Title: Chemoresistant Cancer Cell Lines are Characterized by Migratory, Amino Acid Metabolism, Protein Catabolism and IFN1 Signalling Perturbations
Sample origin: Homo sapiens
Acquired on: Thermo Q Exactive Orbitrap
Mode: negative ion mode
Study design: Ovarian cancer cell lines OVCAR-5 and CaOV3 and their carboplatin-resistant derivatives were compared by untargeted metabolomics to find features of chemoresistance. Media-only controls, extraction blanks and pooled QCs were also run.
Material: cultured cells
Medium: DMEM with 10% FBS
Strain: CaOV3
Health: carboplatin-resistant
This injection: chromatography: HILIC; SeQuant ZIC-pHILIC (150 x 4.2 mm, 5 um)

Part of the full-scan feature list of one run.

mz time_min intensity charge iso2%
864.733 16.01 1.1e6 - -
756.805 16.01 8.3e5 - -
580.815 16.01 8.3e5 - -
745.816 16.01 6.7e5 - -
558.342 16.01 5.8e5 - -
127.897 16.02 3.3e6 - -
379.387 16.02 6.7e5 - -
228.955 16.04 3.7e6 - -
250.939 16.04 3.6e6 - -
906.734 16.04 1.0e6 - -
825.227 16.04 6.0e5 - -
569.835 16.04 6.0e5 - -
524.867 16.05 2.3e6 - -
716.787 16.05 1.7e6 - -
188.921 16.05 9.3e5 - -
811.759 16.05 8.4e5 - -
813.733 16.05 7.5e5 - -
767.797 16.05 7.1e5 - -
272.906 16.05 6.2e5 - -
432.870 16.05 5.9e5 - -
134.973 16.07 8.6e5 - -
186.972 16.07 8.6e5 - -
154.062 16.07 7.3e5 - -
390.878 16.07 6.6e5 - -
739.260 16.07 6.0e5 - -
873.759 16.07 5.8e5 - -
882.778 16.08 1.0e6 - -
228.969 16.08 6.4e5 - -
156.955 16.10 6.0e5 - -
94.980 16.11 2.8e6 - -
732.093 16.11 8.3e5 - -
145.062 16.14 6.3e5 - -
333.059 16.16 1.3e6 - -
124.972 16.16 5.7e5 - -
227.201 16.17 6.5e5 - -
291.895 16.20 6.0e5 - -
222.914 16.22 5.5e5 - -
178.815 16.23 8.8e5 - -
301.767 16.27 6.7e5 - -
469.166 16.27 6.6e5 - -
396.859 16.30 9.5e5 - -
449.843 16.30 7.5e5 - -
397.862 16.31 8.0e5 - -
458.827 16.31 6.8e5 - -
365.873 16.31 6.2e5 - -
180.952 16.33 1.3e6 - -
564.790 16.33 1.1e6 - -
418.858 16.33 9.5e5 - -
542.808 16.33 8.4e5 - -
312.952 16.33 7.5e5 - -
370.872 16.34 3.0e6 - -
101.024 16.34 1.9e6 - -
376.864 16.34 1.8e6 - -
304.900 16.34 1.1e6 - -
308.898 16.34 9.7e5 - -
520.826 16.34 8.3e5 - -
418.917 16.34 5.9e5 - -
264.908 16.36 3.7e6 - -
436.844 16.36 3.0e6 - -
330.880 16.36 2.5e6 - -
166.996 16.36 2.4e6 - -
323.883 16.36 1.4e6 - -
206.988 16.36 1.3e6 - -
272.960 16.36 1.2e6 - -
670.754 16.36 7.2e5 - -
202.934 16.36 6.1e5 - -
628.769 16.37 2.2e6 - -
308.098 16.37 1.4e6 1 -
136.962 16.37 8.7e5 - -
734.732 16.37 6.2e5 - -
439.854 16.37 6.2e5 - -
378.923 16.37 6.2e5 - -
408.854 16.39 3.0e6 - -
375.868 16.39 2.2e6 - -
840.697 16.39 1.2e6 - -
328.058 16.39 7.5e5 - -
386.872 16.39 6.3e5 - -
355.872 16.40 3.8e6 1 -
216.830 16.40 2.6e6 - -
946.661 16.40 6.2e5 - -
96.969 16.42 4.5e6 - -
118.951 16.42 1.3e6 - -
456.833 16.43 3.0e6 1 -
522.805 16.43 2.9e6 - -
562.795 16.43 1.3e6 - -
500.823 16.45 2.8e6 1 11
386.846 16.45 1.1e6 - -
478.841 16.45 1.0e6 - -
153.067 16.45 8.0e5 - -
606.786 16.45 7.6e5 - -
302.890 16.45 7.0e5 - -
394.859 16.46 2.2e6 - -
363.859 16.46 2.1e6 - -
452.818 16.46 1.1e6 - -
383.854 16.46 5.8e5 - -
372.877 16.48 3.1e6 - -
346.854 16.48 1.0e6 - -
856.671 16.48 5.9e5 - -
306.076 16.49 2.5e6 - -
456.860 16.49 1.8e6 - -
328.888 16.49 1.2e6 - -
280.882 16.51 1.2e6 - -
644.743 16.51 9.3e5 - -
494.815 16.51 8.2e5 - -
516.797 16.52 1.7e6 - -
538.779 16.52 1.7e6 - -
472.805 16.52 1.3e6 - -
424.828 16.52 9.7e5 - -
371.846 16.52 8.5e5 - -
578.770 16.52 7.2e5 - -
622.761 16.52 6.1e5 - -
232.763 16.52 5.6e5 - -
240.889 16.54 1.7e6 - -
350.894 16.54 8.7e5 - -
266.913 16.56 2.2e6 - -
410.833 16.56 1.6e6 - -
468.792 16.56 6.6e5 - -
366.843 16.57 4.2e6 - -
388.851 16.57 3.1e6 - -
472.835 16.57 1.7e6 - -
222.924 16.57 1.6e6 - -
554.752 16.57 9.8e5 - -
368.842 16.57 9.6e5 - -
654.709 16.57 5.5e5 - -
178.934 16.59 3.6e6 - -
532.771 16.59 1.2e6 - -
296.856 16.59 5.8e5 - -
161.958 16.60 1.7e6 - -
174.918 16.60 1.3e6 - -
450.788 16.60 9.3e5 - -
440.802 16.60 5.9e5 - -
390.850 16.60 5.9e5 - -
448.789 16.62 3.3e6 - -
382.817 16.62 3.0e6 - -
194.988 16.62 1.3e6 - -
133.000 16.62 1.0e6 - -
133.030 16.62 9.0e5 - -
305.763 16.62 6.7e5 - -
362.828 16.62 6.7e5 - -
154.996 16.63 3.4e6 - -
156.952 16.63 2.2e6 - -
488.810 16.63 1.7e6 - -
210.962 16.63 1.6e6 - -
276.934 16.63 1.4e6 - -
256.863 16.63 1.1e6 - -
303.765 16.63 1.1e6 - -
510.789 16.63 9.5e5 - -
230.912 16.63 7.8e5 - -
344.861 16.63 7.6e5 - -
570.726 16.63 7.5e5 - -
488.778 16.63 7.0e5 - -
587.029 16.65 2.3e6 1 -
426.807 16.65 1.8e6 - -
366.869 16.65 1.6e6 - -
548.744 16.65 1.1e6 - -
292.908 16.65 1.0e6 - -
572.790 16.65 6.0e5 - -
170.970 16.66 3.0e6 - -
464.762 16.66 2.5e6 - -
244.931 16.66 2.4e6 - -
526.762 16.66 9.5e5 - -
97.984 16.66 5.8e5 - -
314.728 16.68 1.9e6 - -
133.024 16.68 1.8e6 - -
133.022 16.68 1.5e6 - -
132.997 16.68 1.0e6 - -
133.034 16.68 8.6e5 - -
588.764 16.68 8.2e5 - -
284.885 16.68 6.5e5 - -
404.825 16.69 4.1e6 1 24
282.020 16.69 2.7e6 2 -
384.816 16.69 7.6e5 - -
466.761 16.69 7.4e5 - -
232.910 16.69 6.6e5 - -
360.835 16.69 6.2e5 - -
603.002 16.71 2.6e6 1 16
398.791 16.71 2.2e6 - -
140.939 16.71 9.6e5 - -
226.936 16.71 7.6e5 - -
564.718 16.72 9.3e5 - -
194.908 16.72 7.9e5 - -
624.984 16.72 7.6e5 - -
282.887 16.74 4.4e6 - -
504.782 16.74 2.2e6 - -
442.781 16.74 1.9e6 - -
238.898 16.74 1.2e6 - -
506.781 16.74 9.3e5 - -
400.789 16.74 8.8e5 - -
626.719 16.74 6.7e5 - -
664.675 16.74 5.6e5 - -
356.820 16.74 5.5e5 - -
480.736 16.75 2.2e6 - -
604.738 16.75 1.2e6 - -
542.736 16.75 1.1e6 - -
482.735 16.75 8.7e5 - -
580.691 16.77 8.3e5 - -
602.674 16.77 5.5e5 - -
382.843 16.78 3.6e6 - -
196.926 16.78 9.2e5 - -
260.023 16.78 8.2e5 - -
640.958 16.78 7.2e5 - -
152.959 16.78 6.5e5 - -
444.780 16.78 6.2e5 - -
322.841 16.80 2.1e6 - -
384.841 16.80 9.7e5 - -
134.925 16.80 6.5e5 - -
414.765 16.81 2.6e6 - -
642.694 16.81 1.1e6 - -
704.693 16.81 6.3e5 - -
416.763 16.83 9.8e5 - -
622.710 16.83 9.7e5 - -
520.755 16.84 3.4e6 - -
496.710 16.84 2.2e6 - -
460.753 16.84 9.9e5 - -
560.709 16.84 6.2e5 - -
422.797 16.86 2.2e6 - -
482.799 16.86 1.2e6 - -
458.754 16.87 2.3e6 - -
522.754 16.87 1.4e6 - -
558.710 16.87 1.4e6 - -
190.892 16.87 1.2e6 - -
658.667 16.89 1.6e6 - -
272.837 16.89 1.3e6 - -
498.711 16.89 9.7e5 - -
582.757 16.89 8.7e5 - -
620.711 16.91 2.1e6 - -
421.802 16.91 5.7e5 - -
259.015 16.94 4.3e6 - -
300.984 16.94 1.0e6 - -
660.663 16.94 8.2e5 - -
302.981 16.94 6.6e5 1 64
596.666 16.95 9.9e5 - -
314.982 16.95 7.5e5 - -
496.885 16.95 7.3e5 - -
358.972 16.97 1.4e6 - -
396.927 16.97 1.2e6 - -
720.667 16.97 1.2e6 - -
596.840 16.97 6.7e5 - -
458.928 16.97 5.7e5 - -
682.712 17.00 7.1e5 - -
218.913 17.01 1.3e6 - -
722.665 17.01 6.2e5 - -
372.793 17.01 5.9e5 - -
160.963 17.01 5.5e5 - -
497.743 17.03 7.9e5 1 -
340.813 17.04 8.9e5 - -
299.864 17.04 8.8e5 - -
696.623 17.04 6.0e5 - -
114.936 17.06 1.5e6 - -
98.949 17.06 1.0e6 - -
116.934 17.06 8.6e5 - -
189.051 17.06 5.9e5 - -
524.708 17.06 5.5e5 - -
376.771 17.07 3.9e6 - -
430.738 17.07 3.7e6 - -
512.683 17.07 3.2e6 - -
587.707 17.07 6.3e5 - -
476.727 17.09 2.0e6 - -
392.783 17.09 9.8e5 - -
487.750 17.09 9.7e5 - -
758.622 17.09 6.8e5 - -
812.553 17.09 6.3e5 - -
478.764 17.09 5.7e5 - -
400.815 17.10 4.3e6 - -
598.730 17.10 3.9e6 - -
242.895 17.10 1.5e6 - -
440.770 17.10 1.3e6 - -
836.598 17.10 9.7e5 - -
800.641 17.10 9.5e5 - -
714.595 17.10 8.7e5 - -
556.706 17.10 8.0e5 - -
456.750 17.10 6.3e5 - -
118.964 17.10 5.7e5 - -
474.728 17.12 4.2e6 - -
262.903 17.12 2.4e6 - -
736.641 17.12 2.3e6 - -
161.952 17.12 1.8e6 - -
514.682 17.12 1.5e6 - -
606.685 17.12 5.8e5 1 -
602.727 17.12 5.5e5 - -
294.825 17.13 3.0e6 - -
574.684 17.13 2.5e6 1 52
650.596 17.13 6.5e5 - -
517.752 17.13 5.8e5 - -
578.907 17.13 5.6e5 - -
467.773 17.13 5.6e5 - -
375.776 17.13 5.5e5 - -
674.641 17.15 2.7e6 - -
612.639 17.15 1.3e6 - -
712.597 17.15 1.2e6 - -
614.638 17.15 8.7e5 - -
261.909 17.15 7.4e5 - -
506.728 17.15 5.9e5 - -
360.861 17.16 4.5e6 - -
638.684 17.16 2.8e6 - -
555.708 17.16 6.8e5 - -
160.927 17.16 6.6e5 - -
568.651 17.16 5.7e5 - -
285.072 17.18 3.4e6 - -
500.772 17.18 2.4e6 1 18
478.951 17.18 1.8e6 1 21
600.728 17.18 1.8e6 - -
516.910 17.18 1.2e6 - -
838.597 17.18 7.2e5 - -
378.769 17.18 6.3e5 - -
616.864 17.18 6.2e5 - -
605.686 17.18 5.6e5 - -
378.994 17.19 3.9e6 1 16
162.953 17.19 9.3e5 - -
199.908 17.19 8.7e5 - -
179.929 17.19 5.9e5 - -
159.965 17.19 5.6e5 - -
200.903 17.21 4.5e6 - -
700.684 17.21 1.3e6 - -
416.950 17.21 1.2e6 1 18
486.751 17.21 1.0e6 - -
399.820 17.21 8.3e5 - -
774.597 17.21 7.9e5 1 -
354.827 17.21 5.6e5 - -
219.562 17.22 1.9e6 2 -
432.737 17.22 1.8e6 - -
798.643 17.22 1.4e6 - -
130.033 17.22 1.1e6 - -
440.132 17.22 9.8e5 - -
637.687 17.22 8.9e5 - -
177.931 17.24 3.7e6 - -
141.973 17.24 1.8e6 - -
354.924 17.24 1.7e6 - -
119.001 17.24 1.2e6 - -
161.045 17.24 6.5e5 - -
499.776 17.24 5.6e5 - -
217.012 17.25 8.7e5 - -
554.834 17.25 7.4e5 - -
505.729 17.25 7.2e5 - -
416.924 17.25 5.9e5 - -
198.865 17.25 5.8e5 - -
279.012 17.27 2.9e6 - -
316.968 17.27 2.3e6 - -
237.864 17.27 1.9e6 - -
454.879 17.27 1.5e6 - -
300.859 17.28 4.0e6 - -
272.978 17.28 1.1e6 - -
540.726 17.28 8.2e5 - -
451.328 17.30 1.8e6 - -
172.926 17.30 1.4e6 - -
516.876 17.30 1.0e6 - -
210.881 17.30 6.8e5 - -
156.913 17.31 2.2e6 - -
687.055 17.31 1.9e6 1 39
676.639 17.31 1.7e6 - -
256.870 17.31 1.3e6 - -
362.859 17.31 1.2e6 - -
324.046 17.31 1.2e6 1 -
97.984 17.31 9.5e5 - -
460.817 17.31 8.8e5 - -
336.025 17.31 7.3e5 - -
402.814 17.31 6.2e5 - -
649.099 17.33 3.3e6 1 22
196.866 17.33 2.2e6 - -
725.011 17.33 1.5e6 1 39
240.856 17.33 1.1e6 - -
640.682 17.33 7.9e5 - -
673.058 17.36 7.6e5 1 67
613.142 17.36 7.5e5 - -
117.963 17.36 7.4e5 - -
118.957 17.38 4.5e6 - -
612.146 17.38 1.7e6 - -
738.640 17.41 1.5e6 - -
175.036 17.41 1.1e6 - -
698.686 17.42 2.0e6 - -
371.538 17.44 7.3e5 - -
586.708 17.45 6.7e5 - -
518.751 17.48 5.5e5 - -
776.596 17.50 6.6e5 - -
94.980 17.56 2.2e6 - -
194.868 17.60 2.4e6 - -
107.934 17.83 1.2e6 - -
105.936 17.86 2.2e6 - -
452.331 18.11 6.0e5 - -
94.980 18.12 2.1e6 - -
513.328 18.24 1.2e6 - -
94.980 18.26 2.1e6 - -
209.827 18.27 1.4e6 - -
739.496 18.36 6.3e5 - -
94.980 18.40 2.2e6 1 -
105.936 18.53 1.9e6 - -
604.069 18.58 5.6e5 1 -
94.980 18.62 2.1e6 - -
96.960 18.72 4.0e6 - -
172.917 18.72 1.0e6 - -
228.975 18.73 2.7e6 1 9
225.160 18.73 2.5e6 - -
266.931 18.73 7.0e5 - -
105.936 18.75 2.1e6 - -
298.760 18.75 1.8e6 - -
118.897 18.76 7.3e5 - -
94.980 18.79 2.4e6 - -
272.827 18.81 2.1e6 - -
131.090 18.81 6.0e5 - -
190.882 18.82 4.1e6 - -
